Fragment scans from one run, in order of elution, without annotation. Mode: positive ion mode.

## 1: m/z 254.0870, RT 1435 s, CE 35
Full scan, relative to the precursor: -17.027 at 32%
139.9036 <5>; 146.0769 <5>; 171.9271 <3>; 194.0376 <7>; 205.8909 <8>; 208.1486 <12>; 209.1201 <8>; 210.1271 <19>; 212.0846 <3>; 217.9974 <21>; 219.0002 <74>; 225.8767 <4>; 235.9764 <78>; 236.8136 <100>

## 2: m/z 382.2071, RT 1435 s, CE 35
132.0704 <59>; 155.9626 <8>; 166.9677 <9>; 220.1729 <31>; 235.1047 <80>; 236.0511 <11>; 251.1593 <15>; 252.0346 <12>; 253.1342 <100>; 271.2891 <6>; 277.9846 <11>; 284.0360 <6>; 323.2497 <14>; 336.0352 <29>; 337.0266 <8>; 337.9395 <8>; 364.1299 <36>; 368.0944 <9>

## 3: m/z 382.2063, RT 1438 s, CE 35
132.0260 <49>; 166.9447 <9>; 217.1340 <9>; 218.0952 <8>; 220.0817 <14>; 234.9802 <35>; 250.0154 <6>; 251.1535 <17>; 252.9466 <100>; 278.2390 <19>; 286.1822 <8>; 317.3444 <9>; 336.2206 <16>; 338.0437 <8>; 345.9025 <6>; 347.0078 <9>; 364.1934 <19>; 365.1985 <17>

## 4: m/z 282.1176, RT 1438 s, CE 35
97.0643 <17>; 137.0040 <28>; 151.1414 <14>; 199.8490 <73>; 202.2550 <27>; 220.2194 <17>; 236.1358 <51>; 236.9743 <19>; 238.1038 <35>; 240.2554 <13>; 251.2104 <26>; 252.2342 <13>; 254.9265 <17>; 264.1649 <100>; 265.1021 <22>; 266.0458 <39>; 267.1523 <17>; 272.9421 <19>

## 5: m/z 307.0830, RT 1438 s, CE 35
129.9785 <100>; 130.9938 <2>; 143.8737 <3>; 164.1382 <21>; 176.0368 <15>; 191.1384 <3>; 231.0380 <2>; 232.9533 <2>; 260.8861 <13>; 288.8907 <27>; 289.8121 <3>; 299.1739 <10>

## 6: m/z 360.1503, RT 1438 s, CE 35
153.0145 <17>; 162.9122 <17>; 172.1356 <12>; 175.0423 <10>; 197.9985 <8>; 218.1269 <10>; 253.7521 <18>; 270.9207 <21>; 272.3324 <9>; 286.0404 <10>; 296.8089 <14>; 310.2794 <9>; 314.3215 <26>; 316.1659 <25>; 325.0294 <40>; 342.2131 <100>; 343.2583 <19>; 351.0494 <21>

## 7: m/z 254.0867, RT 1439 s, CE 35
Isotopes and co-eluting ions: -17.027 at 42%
139.9427 <4>; 146.0673 <4>; 176.0412 <6>; 178.2142 <2>; 194.0908 <5>; 196.2269 <2>; 205.2035 <3>; 206.0350 <9>; 207.9968 <12>; 210.0641 <16>; 212.1941 <3>; 218.1021 <23>; 218.9444 <68>; 226.1184 <4>; 236.0646 <70>; 236.8098 <100>; 245.0195 <2>

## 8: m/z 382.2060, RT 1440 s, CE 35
132.1047 <63>; 202.0783 <10>; 220.1872 <23>; 233.1437 <16>; 235.1063 <54>; 251.1299 <12>; 253.0764 <100>; 261.7255 <8>; 278.8609 <9>; 280.8759 <10>; 284.0388 <9>; 307.1118 <22>; 336.9281 <12>; 338.0551 <24>; 347.0065 <12>; 354.3218 <14>; 364.0298 <67>; 365.2142 <21>

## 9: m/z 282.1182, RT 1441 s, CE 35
122.8965 <8>; 150.1917 <11>; 155.9209 <9>; 173.9962 <7>; 199.1597 <11>; 199.9576 <21>; 204.1324 <13>; 217.8063 <12>; 219.2206 <12>; 222.0031 <14>; 236.0772 <20>; 236.9090 <26>; 238.0904 <16>; 251.9798 <10>; 254.1041 <10>; 264.2160 <100>; 265.2480 <11>; 268.1935 <10>

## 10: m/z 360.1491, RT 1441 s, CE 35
167.2158 <6>; 198.1711 <9>; 254.1107 <7>; 271.2150 <11>; 284.9832 <13>; 291.2635 <11>; 296.2949 <6>; 297.2733 <10>; 298.0093 <10>; 306.8746 <11>; 313.6623 <10>; 316.2557 <20>; 324.0000 <10>; 324.8997 <62>; 342.3170 <100>; 343.0836 <18>; 346.3937 <5>; 350.9196 <9>

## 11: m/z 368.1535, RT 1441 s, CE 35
131.9773 <100>; 170.0746 <9>; 187.9632 <25>; 205.9620 <23>; 215.9585 <15>; 219.1075 <10>; 248.2419 <9>; 262.9435 <17>; 268.0591 <8>; 303.1624 <11>; 323.1810 <10>; 327.1861 <35>; 332.2261 <25>; 333.1644 <15>; 340.1219 <9>; 350.2101 <46>; 351.1460 <12>; 359.2902 <12>

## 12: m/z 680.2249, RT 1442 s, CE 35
298.7342 <25>; 305.1492 <18>; 306.7718 <29>; 313.3215 <13>; 338.9290 <18>; 364.8922 <21>; 438.3113 <13>; 471.1199 <18>; 472.7802 <12>; 487.8120 <13>; 496.1663 <17>; 496.8142 <14>; 512.9413 <26>; 530.0682 <12>; 640.0125 <14>; 644.8176 <15>; 661.2527 <31>; 662.7955 <100>

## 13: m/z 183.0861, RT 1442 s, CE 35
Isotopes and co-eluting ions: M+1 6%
68.9703 <5>; 98.9837 <3>; 110.9734 <3>; 129.0251 <12>; 141.9431 <13>; 147.0717 <63>; 164.9421 <100>; 165.9295 <8>

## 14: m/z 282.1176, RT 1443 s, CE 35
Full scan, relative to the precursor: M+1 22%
131.9425 <11>; 149.1437 <14>; 150.1666 <11>; 166.8899 <23>; 169.1718 <15>; 177.0270 <19>; 181.0791 <21>; 199.9457 <24>; 206.2208 <10>; 221.9614 <27>; 236.1999 <47>; 237.1031 <51>; 246.1372 <31>; 263.0873 <17>; 264.1600 <100>; 265.2670 <56>; 266.1204 <68>; 272.8015 <14>

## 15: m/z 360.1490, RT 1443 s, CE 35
110.1478 <14>; 135.9884 <6>; 169.9617 <5>; 182.0771 <9>; 186.0919 <5>; 198.0828 <13>; 243.9830 <8>; 263.7743 <11>; 271.9285 <6>; 296.0877 <7>; 298.1249 <10>; 313.9930 <23>; 316.1656 <9>; 318.1832 <5>; 324.3684 <50>; 325.0144 <46>; 330.4027 <11>; 341.8540 <100>

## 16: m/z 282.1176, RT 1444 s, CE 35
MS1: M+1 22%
94.9137 <17>; 104.0357 <6>; 104.9431 <16>; 109.0034 <10>; 135.0840 <10>; 135.9979 <7>; 148.9798 <9>; 152.1032 <26>; 177.0827 <7>; 180.0522 <14>; 238.1921 <18>; 247.2226 <17>; 248.1578 <37>; 249.0069 <100>; 265.1376 <27>; 266.1003 <54>; 266.9416 <17>; 269.9878 <33>

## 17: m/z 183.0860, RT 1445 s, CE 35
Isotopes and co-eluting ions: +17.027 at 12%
68.9891 <4>; 98.9483 <3>; 110.9386 <3>; 129.0446 <10>; 137.0646 <2>; 141.9087 <14>; 146.9919 <57>; 164.9618 <100>; 166.0273 <7>

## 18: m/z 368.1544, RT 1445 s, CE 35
132.0409 <100>; 160.9028 <4>; 206.0551 <24>; 255.2384 <4>; 265.2255 <4>; 268.2908 <4>; 295.1033 <6>; 296.0121 <10>; 302.2211 <5>; 308.3245 <5>; 309.0126 <3>; 314.2672 <3>; 320.3234 <3>; 321.9067 <7>; 323.1228 <3>; 333.2463 <8>; 350.0259 <24>; 350.9355 <8>

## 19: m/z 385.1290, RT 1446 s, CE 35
133.9841 <38>; 135.9280 <61>; 232.1098 <5>; 250.1202 <100>; 323.0968 <2>; 366.8941 <5>

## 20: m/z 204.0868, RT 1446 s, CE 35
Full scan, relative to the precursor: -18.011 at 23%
83.9695 <5>; 84.8961 <11>; 95.9075 <12>; 114.0184 <54>; 126.0424 <48>; 133.1101 <5>; 137.9405 <14>; 143.9978 <39>; 144.9631 <50>; 150.0247 <5>; 156.0141 <25>; 158.0640 <35>; 160.9987 <5>; 163.0124 <43>; 168.0858 <98>; 180.8887 <15>; 186.0238 <100>; 187.0627 <24>

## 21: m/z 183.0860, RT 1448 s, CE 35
68.9400 <4>; 98.9735 <3>; 110.9942 <3>; 128.9138 <10>; 137.1222 <3>; 141.9186 <11>; 146.9567 <64>; 164.9057 <100>; 166.0551 <9>

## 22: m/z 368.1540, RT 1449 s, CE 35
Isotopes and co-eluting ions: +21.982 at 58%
131.9950 <100>; 171.1880 <4>; 175.1198 <3>; 180.9135 <3>; 206.0163 <22>; 236.7733 <5>; 268.1615 <5>; 296.0758 <3>; 314.1434 <3>; 322.2446 <4>; 332.1664 <7>; 333.0464 <7>; 336.3738 <5>; 337.8716 <4>; 340.2881 <4>; 348.9712 <6>; 350.1507 <21>; 351.1137 <14>

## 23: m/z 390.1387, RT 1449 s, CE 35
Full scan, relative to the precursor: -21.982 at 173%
147.9951 <2>; 192.0457 <4>; 210.1419 <22>; 228.1163 <15>; 328.1601 <3>; 372.1512 <100>

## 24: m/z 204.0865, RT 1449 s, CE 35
59.8871 <55>; 85.0736 <11>; 95.9407 <16>; 97.0308 <6>; 113.9477 <56>; 126.0058 <44>; 137.9281 <17>; 144.0149 <26>; 145.0056 <52>; 150.1001 <6>; 156.0929 <24>; 158.1326 <23>; 163.0272 <45>; 168.0304 <81>; 176.1648 <8>; 181.0239 <9>; 185.9704 <100>; 187.0483 <22>

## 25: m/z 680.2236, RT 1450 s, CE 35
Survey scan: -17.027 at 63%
280.8599 <23>; 290.3023 <14>; 292.3588 <12>; 298.8689 <56>; 305.1472 <10>; 306.7610 <52>; 364.8576 <100>; 455.0385 <15>; 470.7010 <19>; 472.6763 <40>; 549.2476 <12>; 605.3048 <14>; 633.9506 <12>; 643.4584 <19>; 644.3731 <23>; 662.0325 <38>; 662.6750 <84>; 666.0129 <21>

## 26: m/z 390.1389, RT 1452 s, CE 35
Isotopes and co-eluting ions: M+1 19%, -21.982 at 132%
148.0894 <2>; 191.9670 <5>; 210.1167 <18>; 228.0513 <14>; 328.2188 <4>; 372.1446 <100>

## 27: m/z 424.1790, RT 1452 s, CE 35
167.1256 <4>; 176.9785 <9>; 209.0713 <13>; 226.9536 <100>; 261.8216 <5>; 277.0166 <6>; 295.0868 <4>; 306.0179 <5>; 380.1664 <4>

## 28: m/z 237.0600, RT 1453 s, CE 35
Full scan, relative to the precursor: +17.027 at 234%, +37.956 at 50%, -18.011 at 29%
145.9481 <39>; 151.0100 <7>; 166.0198 <100>; 167.1930 <15>; 177.0723 <4>; 180.0808 <4>; 191.0498 <17>; 192.1161 <23>; 193.0441 <6>; 195.0708 <2>; 207.1169 <3>; 209.1210 <12>; 216.0236 <2>; 219.0101 <55>; 220.0126 <10>; 221.0699 <8>

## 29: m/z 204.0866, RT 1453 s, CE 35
59.9126 <40>; 84.9050 <10>; 95.9563 <12>; 114.0237 <41>; 126.0302 <29>; 126.9731 <6>; 137.9984 <12>; 144.0264 <27>; 144.9944 <43>; 155.9225 <11>; 158.0713 <18>; 161.9173 <8>; 163.0041 <36>; 168.0143 <59>; 176.0330 <6>; 181.0818 <6>; 185.9999 <100>; 187.0917 <15>

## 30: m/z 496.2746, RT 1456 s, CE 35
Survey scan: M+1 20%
149.0678 <16>; 162.9202 <10>; 167.0061 <17>; 237.1553 <19>; 267.7566 <10>; 311.7627 <53>; 315.9571 <21>; 320.9006 <13>; 332.3122 <9>; 335.7884 <15>; 347.2721 <21>; 363.8861 <16>; 367.0137 <11>; 368.1530 <13>; 400.2072 <11>; 452.2144 <14>; 477.8467 <100>; 478.6745 <12>

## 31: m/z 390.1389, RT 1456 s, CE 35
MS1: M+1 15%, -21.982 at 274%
147.9834 <3>; 192.0179 <6>; 210.1034 <21>; 228.0388 <16>; 328.1551 <4>; 372.1574 <100>

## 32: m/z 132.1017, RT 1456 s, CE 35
85.9373 <100>

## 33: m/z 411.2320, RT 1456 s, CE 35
132.0614 <11>; 133.1093 <16>; 249.1342 <30>; 258.0196 <7>; 280.1150 <100>; 282.3201 <17>; 290.8340 <8>; 293.0615 <47>; 322.9775 <13>; 336.2071 <21>; 349.2507 <13>; 351.0775 <10>; 351.8545 <11>; 366.9951 <17>; 368.4026 <8>; 380.9356 <6>; 393.0977 <37>; 396.1390 <14>

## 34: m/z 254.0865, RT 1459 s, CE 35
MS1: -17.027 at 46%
140.0669 <3>; 175.9580 <5>; 194.1307 <7>; 195.1586 <6>; 208.0935 <13>; 210.0916 <7>; 212.1524 <4>; 218.1631 <14>; 218.9915 <100>; 226.1123 <6>; 236.1540 <74>; 236.9534 <75>

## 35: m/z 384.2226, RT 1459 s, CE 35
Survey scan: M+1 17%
132.0511 <100>; 253.0114 <3>; 365.9073 <4>

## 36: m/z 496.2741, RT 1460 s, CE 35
163.0138 <10>; 167.0611 <20>; 237.0326 <22>; 288.8501 <6>; 293.1511 <12>; 311.7917 <38>; 315.8459 <14>; 328.9772 <5>; 334.1083 <12>; 335.2090 <5>; 346.9940 <18>; 364.9707 <16>; 366.1858 <5>; 367.3097 <11>; 452.0273 <12>; 477.4482 <15>; 478.1195 <100>; 479.5040 <5>

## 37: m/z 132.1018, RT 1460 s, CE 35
85.9370 <100>

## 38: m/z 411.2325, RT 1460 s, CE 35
132.0374 <16>; 185.0309 <24>; 249.2285 <30>; 264.0720 <19>; 280.2003 <97>; 281.1775 <24>; 282.1346 <76>; 291.1562 <21>; 293.0594 <100>; 336.0651 <72>; 337.1774 <25>; 347.3771 <12>; 349.1241 <27>; 351.1708 <29>; 352.3542 <25>; 367.2621 <15>; 375.4264 <15>; 393.1485 <71>

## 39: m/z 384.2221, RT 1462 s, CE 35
132.0241 <100>; 253.0625 <3>

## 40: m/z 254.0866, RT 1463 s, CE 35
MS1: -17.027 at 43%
140.0885 <3>; 145.9331 <4>; 176.0969 <4>; 195.1502 <6>; 206.1403 <4>; 208.0908 <11>; 209.0860 <3>; 210.0768 <6>; 218.2209 <16>; 218.9743 <83>; 226.1889 <3>; 236.0123 <54>; 236.8488 <100>

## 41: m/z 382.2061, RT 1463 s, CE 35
132.0279 <100>; 220.2583 <3>; 234.9859 <10>; 251.2033 <2>; 252.9033 <3>; 337.7825 <2>; 363.3272 <2>; 364.1189 <5>

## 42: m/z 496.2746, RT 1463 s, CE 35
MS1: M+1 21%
149.0863 <10>; 162.8422 <10>; 167.1351 <13>; 236.7686 <52>; 293.0973 <14>; 293.7808 <14>; 311.3665 <14>; 320.8260 <10>; 334.2040 <10>; 335.0041 <7>; 346.7935 <8>; 367.2157 <16>; 367.9669 <7>; 378.2046 <7>; 432.4078 <5>; 459.9261 <10>; 477.7644 <100>; 478.3872 <35>

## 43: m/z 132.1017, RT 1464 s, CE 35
85.9498 <100>

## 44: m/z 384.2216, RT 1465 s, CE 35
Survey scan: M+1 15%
132.0280 <100>; 366.1594 <2>

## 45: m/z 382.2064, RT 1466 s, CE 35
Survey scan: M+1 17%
132.0740 <100>; 235.0041 <2>; 364.0957 <3>

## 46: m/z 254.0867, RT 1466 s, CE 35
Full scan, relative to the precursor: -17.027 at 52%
140.1073 <2>; 165.0069 <4>; 176.0887 <3>; 194.2042 <10>; 195.1972 <6>; 206.0836 <5>; 208.1267 <16>; 208.9975 <2>; 210.1078 <9>; 218.1353 <10>; 218.9354 <84>; 226.0225 <5>; 235.9996 <56>; 236.7424 <100>

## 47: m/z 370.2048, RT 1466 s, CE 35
132.0273 <100>; 208.1080 <5>; 239.1214 <4>

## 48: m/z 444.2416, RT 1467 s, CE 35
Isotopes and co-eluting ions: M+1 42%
151.0124 <100>; 312.3852 <11>; 313.0872 <37>; 400.2483 <7>

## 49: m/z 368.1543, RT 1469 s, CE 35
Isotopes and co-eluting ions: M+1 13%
132.0590 <100>; 206.1306 <6>; 237.0756 <6>; 327.3251 <3>; 332.9112 <2>; 350.4280 <6>; 351.2315 <2>

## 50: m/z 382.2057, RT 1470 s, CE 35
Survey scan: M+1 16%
132.0052 <100>

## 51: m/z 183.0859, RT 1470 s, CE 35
68.8801 <4>; 99.0009 <3>; 110.9694 <3>; 128.8800 <9>; 137.0734 <4>; 141.9435 <11>; 147.0381 <56>; 164.9521 <100>; 166.0355 <12>

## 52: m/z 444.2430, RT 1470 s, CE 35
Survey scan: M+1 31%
151.0393 <100>; 312.2652 <7>; 313.0290 <37>; 400.2120 <8>

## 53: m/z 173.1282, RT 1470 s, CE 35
74.9234 <4>; 80.9341 <8>; 85.0268 <7>; 99.9558 <3>; 100.8914 <5>; 110.9977 <4>; 116.9605 <8>; 127.0045 <36>; 128.8388 <3>; 130.9644 <22>; 131.9244 <70>; 141.0878 <18>; 143.0067 <28>; 144.9823 <41>; 155.0066 <100>; 158.8503 <4>; 164.1253 <22>

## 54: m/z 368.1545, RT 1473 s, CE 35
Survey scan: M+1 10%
132.0259 <100>; 188.0889 <4>; 206.0496 <9>; 324.2974 <2>; 349.9657 <11>

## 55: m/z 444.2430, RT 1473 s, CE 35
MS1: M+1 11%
132.0227 <3>; 151.0629 <100>; 313.0897 <38>; 400.2153 <6>

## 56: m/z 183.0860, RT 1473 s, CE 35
68.9814 <3>; 98.9971 <3>; 111.0405 <3>; 129.0399 <10>; 137.0076 <3>; 141.9754 <12>; 146.9694 <60>; 164.9826 <100>; 165.9793 <11>

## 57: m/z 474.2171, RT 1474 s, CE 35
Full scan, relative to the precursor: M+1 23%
163.0478 <28>; 181.0715 <44>; 194.0970 <11>; 225.2683 <13>; 245.2293 <11>; 258.9958 <25>; 266.9498 <16>; 288.9813 <13>; 294.1227 <52>; 311.9602 <100>; 324.9651 <40>; 343.1154 <16>; 345.0585 <15>; 410.1140 <16>; 413.5071 <17>; 455.9362 <68>; 456.5595 <23>; 457.4188 <34>

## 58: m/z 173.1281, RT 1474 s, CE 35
57.0253 <6>; 86.0818 <6>; 88.8874 <6>; 97.0392 <6>; 108.9210 <11>; 117.0810 <15>; 127.0422 <13>; 129.0006 <8>; 130.1019 <28>; 131.0828 <36>; 131.9345 <55>; 137.0983 <6>; 141.1317 <19>; 143.0791 <5>; 145.0448 <76>; 155.0551 <100>; 156.9383 <5>; 158.0004 <11>

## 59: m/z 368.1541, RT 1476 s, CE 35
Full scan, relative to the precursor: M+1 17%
132.0925 <100>; 170.1215 <8>; 180.8596 <2>; 188.1342 <7>; 188.9732 <2>; 190.0226 <5>; 206.0520 <9>; 236.9295 <3>; 322.0220 <4>; 327.2502 <4>; 345.1681 <4>; 350.0214 <7>; 350.8803 <5>

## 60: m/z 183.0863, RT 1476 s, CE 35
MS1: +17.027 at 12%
68.9650 <3>; 99.0221 <2>; 110.8521 <3>; 128.9972 <9>; 137.0803 <6>; 142.0134 <12>; 146.9771 <53>; 164.9376 <100>; 166.0759 <19>

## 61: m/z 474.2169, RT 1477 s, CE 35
144.9842 <11>; 163.0912 <9>; 252.9792 <7>; 289.0070 <15>; 293.9446 <70>; 306.7961 <9>; 307.9617 <18>; 311.7891 <100>; 324.8800 <47>; 342.8985 <13>; 345.0761 <7>; 423.3971 <7>; 427.9962 <16>; 436.0899 <7>; 437.9807 <6>; 454.1612 <5>; 455.9396 <49>; 457.1141 <5>

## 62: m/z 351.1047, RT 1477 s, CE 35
101.0089 <4>; 138.9852 <9>; 182.9851 <4>; 189.2057 <3>; 235.2352 <3>; 256.2170 <3>; 256.9153 <7>; 261.1082 <6>; 287.2701 <4>; 289.0868 <8>; 290.9560 <9>; 292.2662 <5>; 305.3555 <5>; 307.2078 <11>; 314.1158 <4>; 315.0737 <6>; 333.1195 <100>; 334.0657 <3>

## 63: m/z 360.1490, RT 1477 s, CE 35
132.0871 <32>; 151.0582 <60>; 152.0410 <14>; 153.0376 <24>; 198.0583 <21>; 243.1630 <17>; 272.8637 <16>; 306.8393 <14>; 314.1517 <23>; 314.9558 <26>; 316.1083 <20>; 323.6785 <16>; 324.3485 <41>; 324.9872 <89>; 332.0997 <33>; 340.7565 <28>; 342.2455 <100>; 343.0294 <55>

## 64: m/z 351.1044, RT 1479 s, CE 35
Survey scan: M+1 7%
126.8692 <5>; 187.1541 <7>; 188.1508 <9>; 189.0697 <9>; 255.2195 <5>; 256.2649 <8>; 268.0922 <4>; 289.0226 <7>; 292.1095 <5>; 295.0787 <5>; 304.9135 <7>; 307.0025 <9>; 315.1832 <8>; 319.0892 <6>; 323.2723 <8>; 333.1328 <100>; 334.1473 <5>; 336.0888 <4>

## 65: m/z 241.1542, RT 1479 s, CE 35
83.9514 <22>; 98.0474 <3>; 126.0516 <2>; 128.0136 <28>; 144.0502 <15>; 164.0830 <7>; 168.1068 <3>; 196.0020 <100>; 213.1073 <6>; 223.0428 <31>

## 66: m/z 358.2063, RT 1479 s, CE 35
132.8928 <3>; 150.9955 <100>; 312.3358 <3>; 312.9548 <14>; 340.3667 <7>

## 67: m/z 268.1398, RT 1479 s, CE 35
89.0159 <35>; 126.0106 <11>; 135.9760 <23>; 151.8304 <9>; 169.9309 <81>; 181.9557 <7>; 208.1393 <6>; 214.1171 <4>; 222.0820 <12>; 222.9761 <9>; 227.0028 <5>; 231.9969 <50>; 232.9936 <19>; 240.1192 <4>; 249.1749 <8>; 250.0905 <100>; 250.9557 <43>; 252.1707 <4>

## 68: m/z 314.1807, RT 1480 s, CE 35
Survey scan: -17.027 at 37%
125.9721 <7>; 129.9743 <3>; 132.0797 <44>; 134.0939 <6>; 134.8989 <21>; 152.0536 <10>; 171.1737 <3>; 182.1664 <6>; 217.2029 <7>; 254.1043 <7>; 260.9461 <8>; 271.0728 <11>; 272.1033 <4>; 278.9556 <39>; 284.8608 <4>; 296.2805 <100>; 296.9465 <52>; 300.1344 <9>

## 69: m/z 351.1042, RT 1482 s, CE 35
108.9464 <5>; 139.0318 <4>; 173.1211 <3>; 252.8258 <3>; 261.1722 <3>; 267.2205 <6>; 268.0337 <3>; 283.1356 <4>; 288.9914 <9>; 291.0752 <8>; 292.3176 <5>; 304.9135 <13>; 307.0581 <5>; 318.1870 <3>; 319.0489 <7>; 322.7949 <5>; 333.1349 <100>; 341.8459 <5>

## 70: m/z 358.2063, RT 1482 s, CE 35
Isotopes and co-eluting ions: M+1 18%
133.0510 <2>; 151.0516 <100>; 312.3597 <2>; 312.9988 <13>; 340.3766 <6>

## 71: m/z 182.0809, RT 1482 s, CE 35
136.0053 <24>; 164.9551 <100>

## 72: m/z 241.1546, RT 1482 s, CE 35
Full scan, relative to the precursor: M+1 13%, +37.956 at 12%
83.9330 <22>; 98.0693 <4>; 128.0715 <30>; 144.0529 <16>; 158.0610 <3>; 163.9882 <10>; 167.9711 <5>; 196.0277 <100>; 213.1491 <5>; 223.0283 <42>

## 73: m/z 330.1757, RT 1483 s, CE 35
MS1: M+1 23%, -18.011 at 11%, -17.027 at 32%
132.0226 <3>; 150.1395 <6>; 151.0764 <28>; 168.0323 <7>; 284.1009 <6>; 286.1342 <7>; 294.9265 <6>; 312.1443 <42>; 312.9836 <100>

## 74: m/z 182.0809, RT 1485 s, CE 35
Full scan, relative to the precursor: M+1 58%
135.9972 <24>; 164.9592 <100>

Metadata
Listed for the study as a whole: Petroselinum crispum, blank sample
Acquired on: LTQ-FT (Thermo Fisher Scientific)
Sample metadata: cultivar: Paramount; tissue: shoot; organism: Petroselinum crispum; treatment: greenhouse grown
Title: LC-MS analysis of parsley
